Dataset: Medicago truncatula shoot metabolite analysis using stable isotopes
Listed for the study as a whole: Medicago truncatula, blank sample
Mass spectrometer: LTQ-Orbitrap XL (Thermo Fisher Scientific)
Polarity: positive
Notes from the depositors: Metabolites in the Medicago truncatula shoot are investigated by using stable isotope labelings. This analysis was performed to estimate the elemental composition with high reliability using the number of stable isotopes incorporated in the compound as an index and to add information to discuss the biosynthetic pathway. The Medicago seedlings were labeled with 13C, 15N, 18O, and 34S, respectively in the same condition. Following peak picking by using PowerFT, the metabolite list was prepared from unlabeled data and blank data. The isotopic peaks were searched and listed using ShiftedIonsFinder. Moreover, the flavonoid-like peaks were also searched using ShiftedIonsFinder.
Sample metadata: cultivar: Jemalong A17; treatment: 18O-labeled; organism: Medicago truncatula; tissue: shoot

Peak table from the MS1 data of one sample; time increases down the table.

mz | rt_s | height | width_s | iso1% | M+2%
211.158 | 1430 | 1.1e5 | 17 | - | -
967.238 | 1434 | 2.0e5 | 11 | 39 | 36
208.097 | 1436 | 1.4e5 | 9 | - | -
612.300 | 1436 | 1.0e5 | 9 | - | -
991.515 | 1436 | 9.7e4 | 9 | - | -
254.066 | 1439 | 1.3e5 | 11 | - | -
498.257 | 1439 | 1.1e5 | 11 | - | -
460.243 | 1441 | 3.8e5 | 9 | 19 | -
483.209 | 1441 | 3.7e5 | 15 | 25 | -
377.231 | 1441 | 2.0e5 | 9 | - | -
375.227 | 1441 | 1.9e5 | 9 | 25 | -
321.107 | 1441 | 1.5e5 | 9 | - | -
733.309 | 1441 | 1.2e5 | 11 | - | -
507.139 | 1441 | 1.2e5 | 11 | - | -
735.313 | 1441 | 1.1e5 | 11 | - | -
476.249 | 1441 | 9.3e4 | 15 | - | -
721.320 | 1443 | 9.7e4 | 9 | - | -
723.325 | 1443 | 9.5e4 | 6 | - | -
537.138 | 1445 | 2.5e5 | 11 | 27 | 18
412.218 | 1445 | 1.4e5 | 10 | - | -
535.134 | 1445 | 1.2e5 | 11 | 27 | -
409.138 | 1445 | 1.0e5 | 11 | - | -
690.278 | 1445 | 9.5e4 | 8 | 47 | 76
195.163 | 1447 | 3.8e5 | 10 | 15 | -
395.191 | 1447 | 3.2e5 | 13 | 22 | 29
377.181 | 1447 | 2.0e5 | 10 | 17 | -
379.185 | 1447 | 1.5e5 | 13 | 20 | -
417.173 | 1447 | 1.5e5 | 10 | - | -
348.049 | 1447 | 1.3e5 | 10 | - | -
359.170 | 1447 | 1.1e5 | 13 | - | -
569.153 | 1447 | 9.6e4 | 8 | - | -
393.116 | 1449 | 3.7e5 | 8 | 20 | -
395.120 | 1449 | 3.1e5 | 8 | 20 | -
206.046 | 1449 | 2.6e5 | 8 | - | -
205.044 | 1449 | 2.4e5 | 8 | - | -
548.227 | 1449 | 1.3e5 | 10 | 32 | -
337.117 | 1449 | 9.2e4 | 8 | - | -
987.495 | 1451 | 6.1e5 | 8 | 49 | -
1121.542 | 1451 | 5.5e5 | 8 | 47 | 21
379.139 | 1451 | 4.7e5 | 8 | 21 | 11
1119.537 | 1451 | 4.6e5 | 8 | 51 | -
673.299 | 1451 | 3.9e5 | 10 | 36 | 96
335.160 | 1451 | 3.2e5 | 10 | 16 | -
1117.533 | 1451 | 2.8e5 | 8 | 53 | -
985.490 | 1451 | 2.8e5 | 8 | 44 | -
580.248 | 1451 | 2.5e5 | 8 | 54 | -
579.246 | 1451 | 2.4e5 | 8 | 60 | -
1138.568 | 1451 | 2.1e5 | 8 | 56 | 29
1267.611 | 1451 | 1.9e5 | 10 | 59 | 27
1136.564 | 1451 | 1.6e5 | 8 | 53 | -
653.283 | 1451 | 1.6e5 | 10 | 55 | -
377.135 | 1451 | 1.3e5 | 8 | - | -
983.486 | 1451 | 1.1e5 | 8 | 58 | -
1135.567 | 1451 | 1.1e5 | 8 | - | -
578.244 | 1451 | 1.0e5 | 8 | 58 | -
1145.576 | 1451 | 1.0e5 | 8 | 61 | -
1115.529 | 1451 | 9.4e4 | 8 | - | -
671.295 | 1453 | 2.0e5 | 10 | 39 | -
1265.607 | 1453 | 9.3e4 | 8 | - | -
253.144 | 1455 | 6.3e5 | 8 | 13 | 8
271.154 | 1455 | 3.4e5 | 8 | 13 | -
805.185 | 1455 | 1.9e5 | 10 | 44 | 30
184.573 | 1455 | 1.7e5 | 8 | - | -
750.328 | 1455 | 1.6e5 | 8 | - | -
334.223 | 1455 | 1.4e5 | 10 | - | -
803.181 | 1455 | 1.2e5 | 10 | 47 | -
789.190 | 1455 | 1.1e5 | 10 | 47 | 94
173.065 | 1455 | 9.5e4 | 8 | - | -
438.222 | 1457 | 5.3e5 | 8 | 22 | 18
443.178 | 1457 | 1.8e5 | 8 | - | -
436.218 | 1457 | 1.3e5 | 8 | 22 | -
230.075 | 1457 | 1.1e5 | 8 | - | -
1101.549 | 1459 | 1.9e5 | 9 | 62 | 27
1118.576 | 1459 | 1.9e5 | 9 | - | -
570.252 | 1459 | 1.2e5 | 7 | - | -
507.139 | 1459 | 1.0e5 | 11 | - | -
419.180 | 1462 | 2.0e5 | 9 | - | -
454.217 | 1462 | 1.7e5 | 9 | - | -
522.291 | 1462 | 1.3e5 | 15 | 34 | 23
457.156 | 1462 | 1.3e5 | 11 | - | -
417.164 | 1462 | 1.1e5 | 9 | - | -
437.191 | 1462 | 9.8e4 | 9 | - | -
417.176 | 1462 | 9.7e4 | 9 | - | -
989.498 | 1464 | 4.3e5 | 9 | - | -
800.330 | 1464 | 4.1e5 | 9 | 68 | -
799.328 | 1464 | 2.9e5 | 9 | 80 | -
379.185 | 1464 | 2.3e5 | 11 | 19 | 13
985.490 | 1464 | 1.9e5 | 9 | - | -
798.326 | 1464 | 1.8e5 | 9 | 64 | -
655.289 | 1464 | 1.8e5 | 9 | 29 | -
1135.568 | 1464 | 1.6e5 | 11 | - | -
797.324 | 1464 | 1.0e5 | 9 | - | -
1133.564 | 1464 | 9.7e4 | 14 | - | -
566.201 | 1467 | 3.3e5 | 11 | 27 | -
653.284 | 1467 | 1.4e5 | 11 | - | -
564.197 | 1467 | 1.2e5 | 11 | 30 | -
449.097 | 1471 | 6.3e5 | 11 | 23 | 34
1267.610 | 1471 | 5.6e5 | 11 | 68 | 40
717.299 | 1471 | 5.0e5 | 13 | 72 | -
1265.606 | 1471 | 4.6e5 | 11 | 59 | -
